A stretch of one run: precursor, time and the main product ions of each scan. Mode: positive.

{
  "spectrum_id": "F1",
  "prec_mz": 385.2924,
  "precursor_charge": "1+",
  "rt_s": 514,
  "Mz": [385.293],
  "int": [999]
}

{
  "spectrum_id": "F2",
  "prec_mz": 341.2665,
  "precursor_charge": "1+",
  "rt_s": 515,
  "Mz": [341.267],
  "int": [999]
}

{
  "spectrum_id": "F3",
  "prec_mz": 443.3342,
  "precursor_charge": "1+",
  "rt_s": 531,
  "Mz": [443.335,399.308],
  "int": [999,216]
}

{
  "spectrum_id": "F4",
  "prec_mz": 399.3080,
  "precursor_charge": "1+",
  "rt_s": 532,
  "Mz": [399.308],
  "int": [999]
}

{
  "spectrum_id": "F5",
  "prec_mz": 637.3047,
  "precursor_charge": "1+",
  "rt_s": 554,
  "Mz": [581.243,525.180,587.549,469.119,337.024,393.086,583.250,415.277,586.535],
  "int": [999,672,165,164,145,88,61,45,27]
}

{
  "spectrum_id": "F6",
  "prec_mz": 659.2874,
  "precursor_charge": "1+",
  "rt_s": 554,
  "Mz": [659.287,607.393,637.308,550.631],
  "int": [999,158,125,37]
}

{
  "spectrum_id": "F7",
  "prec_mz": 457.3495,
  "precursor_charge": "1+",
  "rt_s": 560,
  "Mz": [457.350,413.324],
  "int": [999,313]
}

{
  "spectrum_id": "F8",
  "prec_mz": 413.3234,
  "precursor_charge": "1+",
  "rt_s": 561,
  "Mz": [413.324],
  "int": [999]
}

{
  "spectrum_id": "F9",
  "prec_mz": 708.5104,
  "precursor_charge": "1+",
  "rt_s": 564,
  "Mz": [685.437,495.266,353.266,551.329,607.391,663.455,413.267,659.568,295.194,415.278,415.236,393.297],
  "int": [999,758,518,509,276,147,108,33,15,13,11,11]
}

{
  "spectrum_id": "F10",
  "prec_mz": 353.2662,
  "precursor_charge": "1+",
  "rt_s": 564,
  "Mz": [295.194,226.952],
  "int": [999,242]
}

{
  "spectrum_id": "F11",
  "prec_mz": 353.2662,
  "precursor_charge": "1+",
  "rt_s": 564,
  "Mz": [353.266,295.194,313.275],
  "int": [999,28,18]
}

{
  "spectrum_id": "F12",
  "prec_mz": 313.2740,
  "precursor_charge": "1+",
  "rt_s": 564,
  "Mz": [295.194,226.952],
  "int": [999,242]
}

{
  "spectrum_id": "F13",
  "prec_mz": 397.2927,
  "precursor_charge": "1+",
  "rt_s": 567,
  "Mz": [397.293,200.953,283.265],
  "int": [999,952,472]
}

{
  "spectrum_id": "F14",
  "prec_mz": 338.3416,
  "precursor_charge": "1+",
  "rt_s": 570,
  "Mz": [158.965,90.976],
  "int": [999,944]
}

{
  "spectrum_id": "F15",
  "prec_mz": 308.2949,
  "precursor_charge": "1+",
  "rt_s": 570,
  "Mz": [226.952,158.965],
  "int": [999,816]
}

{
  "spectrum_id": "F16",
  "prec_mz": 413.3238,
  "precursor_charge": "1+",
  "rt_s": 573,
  "Mz": [413.325,368.426,388.849],
  "int": [999,332,44]
}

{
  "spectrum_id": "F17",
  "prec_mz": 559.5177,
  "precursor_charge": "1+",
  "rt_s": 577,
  "Mz": [443.311,494.567,531.486,499.371,362.928,393.246,311.297,545.501,546.487,504.303,415.281,540.889,529.480,557.502],
  "int": [999,852,604,195,161,158,156,134,118,109,65,53,43,41]
}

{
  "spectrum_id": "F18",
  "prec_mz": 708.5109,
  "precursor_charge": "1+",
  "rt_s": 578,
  "Mz": [613.566,685.432,413.264,701.412,614.570,443.311,665.461,649.413,659.287,609.401,660.295],
  "int": [999,769,460,433,423,412,382,373,355,269,133]
}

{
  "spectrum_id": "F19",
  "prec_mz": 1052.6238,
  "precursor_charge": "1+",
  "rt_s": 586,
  "Mz": [1030.641,1044.657,685.439,1008.659,1022.675,671.434,1052.623,990.649,1004.662,582.413,455.288,909.592,667.437,681.474,699.466,1047.718,469.323,653.424,980.659,891.584,441.273,554.352],
  "int": [999,756,372,369,320,209,201,59,46,44,43,41,33,33,32,30,30,28,28,25,24,23]
}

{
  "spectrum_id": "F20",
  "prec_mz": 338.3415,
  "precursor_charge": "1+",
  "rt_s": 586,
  "Mz": [158.965,252.876,320.863,309.326],
  "int": [999,552,413,192]
}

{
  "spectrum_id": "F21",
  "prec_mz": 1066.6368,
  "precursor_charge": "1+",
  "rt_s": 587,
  "Mz": [1030.641,1044.657,685.439,1008.659,1022.675,1052.623,1066.640,990.649,1004.662,582.413,455.288,909.592,667.437,699.466,1047.718,980.659,891.584,923.610,564.403,1030.588,933.630,994.687],
  "int": [999,756,372,369,320,201,162,59,46,44,43,41,33,32,30,28,25,22,19,15,13,13]
}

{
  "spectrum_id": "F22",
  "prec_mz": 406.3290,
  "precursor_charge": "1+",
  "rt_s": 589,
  "Mz": [226.952,216.925,320.863,399.311,360.322,265.960],
  "int": [999,256,193,105,103,83]
}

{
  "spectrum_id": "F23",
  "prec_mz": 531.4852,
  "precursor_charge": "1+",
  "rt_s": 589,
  "Mz": [531.485,300.289,498.904,255.254,481.313,360.322,489.440,467.360,449.309,422.305,525.290],
  "int": [999,34,33,28,25,25,17,17,17,16,15]
}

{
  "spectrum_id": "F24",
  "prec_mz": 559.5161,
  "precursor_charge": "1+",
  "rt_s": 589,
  "Mz": [531.485,429.295,471.341,472.898,300.288,309.326,407.333,491.340,498.904,485.358,545.506,497.382,360.322,551.501,508.547,557.498,537.537,495.568,503.298,467.360,449.309,422.305],
  "int": [999,131,85,51,47,46,44,35,33,31,29,29,25,24,24,23,22,22,20,17,17,16]
}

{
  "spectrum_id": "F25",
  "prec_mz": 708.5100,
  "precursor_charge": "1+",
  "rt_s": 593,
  "Mz": [685.437,551.328,607.391,663.455,437.186,613.564,647.420,659.567,660.571,579.434,648.424,495.255,573.162,607.366,413.264,411.187,537.535,659.373,591.580],
  "int": [999,649,546,227,126,120,71,67,33,30,29,26,16,13,13,12,12,11,11]
}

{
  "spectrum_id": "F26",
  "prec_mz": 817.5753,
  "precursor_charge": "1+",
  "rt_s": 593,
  "Mz": [647.420,573.162,355.071,438.189,783.398,641.145,641.147,413.264,369.199,779.547,485.358,649.419,663.442,621.423,727.356,703.488,481.216,563.554,778.568,765.495,741.494,719.512],
  "int": [999,214,210,210,207,195,186,179,163,162,130,122,119,113,76,68,63,62,58,55,53,53]
}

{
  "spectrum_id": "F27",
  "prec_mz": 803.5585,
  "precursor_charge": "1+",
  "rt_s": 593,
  "Mz": [559.517,647.420,573.162,355.071,438.189,783.398,641.145,641.147,413.264,369.199,779.547,485.358,649.419,663.442,621.423,427.313,733.452,727.356,703.488,481.216,563.554,778.568],
  "int": [999,875,187,184,184,182,171,163,157,143,142,114,107,104,99,71,69,67,60,55,55,51]
}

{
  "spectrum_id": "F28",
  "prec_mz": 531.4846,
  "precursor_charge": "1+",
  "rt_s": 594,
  "Mz": [531.485,283.263,437.186,256.263,254.248,512.503,369.199,383.142,311.294,401.265,429.293,475.291,255.249,455.335,427.158,355.071,394.246,476.197,228.233,359.207,274.273,497.376],
  "int": [999,433,346,297,231,227,126,87,59,42,42,41,27,23,21,21,20,18,18,16,13,10]
}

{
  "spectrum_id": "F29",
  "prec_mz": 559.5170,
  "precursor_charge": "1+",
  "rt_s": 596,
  "Mz": [559.517,531.486,471.341,494.569,429.293,411.187,309.283,495.238,536.578,499.365,296.295,533.494,476.196,394.246,538.592,487.323,533.330],
  "int": [999,434,72,56,48,45,41,36,31,30,22,21,19,18,17,15,12]
}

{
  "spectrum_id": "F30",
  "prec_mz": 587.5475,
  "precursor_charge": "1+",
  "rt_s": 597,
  "Mz": [559.517,587.547,573.533,585.532,387.250,429.293,309.283,283.263,327.078,523.604,536.578,499.365,495.567,253.265,308.295,296.295,457.325,299.306,566.890,469.357,427.308,441.323],
  "int": [999,370,214,106,49,48,41,37,34,33,31,30,23,23,22,22,18,14,14,13,13,12]
}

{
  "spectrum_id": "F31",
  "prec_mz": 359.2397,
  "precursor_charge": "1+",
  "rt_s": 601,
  "Mz": [226.951],
  "int": [999]
}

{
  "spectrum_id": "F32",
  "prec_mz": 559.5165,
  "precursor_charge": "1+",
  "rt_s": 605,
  "Mz": [494.566,283.283,327.339,296.293,308.295,489.157,268.262,446.900,443.316,488.869],
  "int": [999,858,500,446,408,381,374,351,315,211]
}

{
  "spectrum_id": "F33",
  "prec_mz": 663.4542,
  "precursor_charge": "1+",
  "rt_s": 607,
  "Mz": [551.630,552.331,607.391,613.564,522.596,659.568,663.447,283.283,497.273,615.580,629.557,249.113,565.620,656.521,630.567],
  "int": [999,916,914,695,648,617,542,372,284,220,200,196,111,99,96]
}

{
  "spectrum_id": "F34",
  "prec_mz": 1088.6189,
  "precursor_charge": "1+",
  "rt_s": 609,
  "Mz": [1044.656,1058.672,1036.690,1080.654,1088.620,1018.680,905.595,937.624,709.511,667.438,877.601],
  "int": [999,871,405,167,146,81,25,22,18,16,11]
}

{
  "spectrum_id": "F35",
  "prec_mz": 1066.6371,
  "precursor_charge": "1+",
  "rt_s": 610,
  "Mz": [1044.656,1058.672,1022.674,1036.690,671.433,685.446,1066.638,1018.680,1004.665,923.606,596.426,695.495,653.424,483.343,441.271,905.595,455.287,937.624,709.511,578.416,582.412,667.438],
  "int": [999,871,418,405,220,194,193,81,78,41,39,34,27,25,25,25,24,22,18,17,16,16]
}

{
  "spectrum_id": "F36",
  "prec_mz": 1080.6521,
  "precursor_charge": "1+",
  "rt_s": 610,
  "Mz": [1044.656,1058.672,1022.674,1036.690,685.446,1080.654,1018.680,1004.665,596.426,483.343,905.595,455.287,937.624,709.511,578.416,582.412,667.438,792.514,699.467,554.356,877.601],
  "int": [999,871,418,405,194,167,81,78,39,25,25,24,22,18,17,16,16,12,12,12,11]
}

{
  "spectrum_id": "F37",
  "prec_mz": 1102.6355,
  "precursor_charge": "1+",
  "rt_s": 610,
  "Mz": [1058.672,1036.690,1088.620,1102.635,1072.687,1050.703,1094.675],
  "int": [999,464,168,134,59,28,10]
}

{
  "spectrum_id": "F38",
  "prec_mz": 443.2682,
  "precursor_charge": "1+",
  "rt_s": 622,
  "Mz": [323.226,307.250],
  "int": [999,20]
}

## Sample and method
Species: Bacillus
Instrument: Waters Vion IMS QTof
Sample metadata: strain: Bacillus phylogenetic group B2; material: fermentation broth supernatant; extract: ethyl acetate; chromatography: Reversed phase; ACQUITY UPLC BEH C18 (50 x 2.1mm,1.7um)
Title: Metabolomics and Molecular Networking-Guided Screening of Bacillus-Derived Bioactive Compounds Against a Highly Lethal Vibrio Species
Repository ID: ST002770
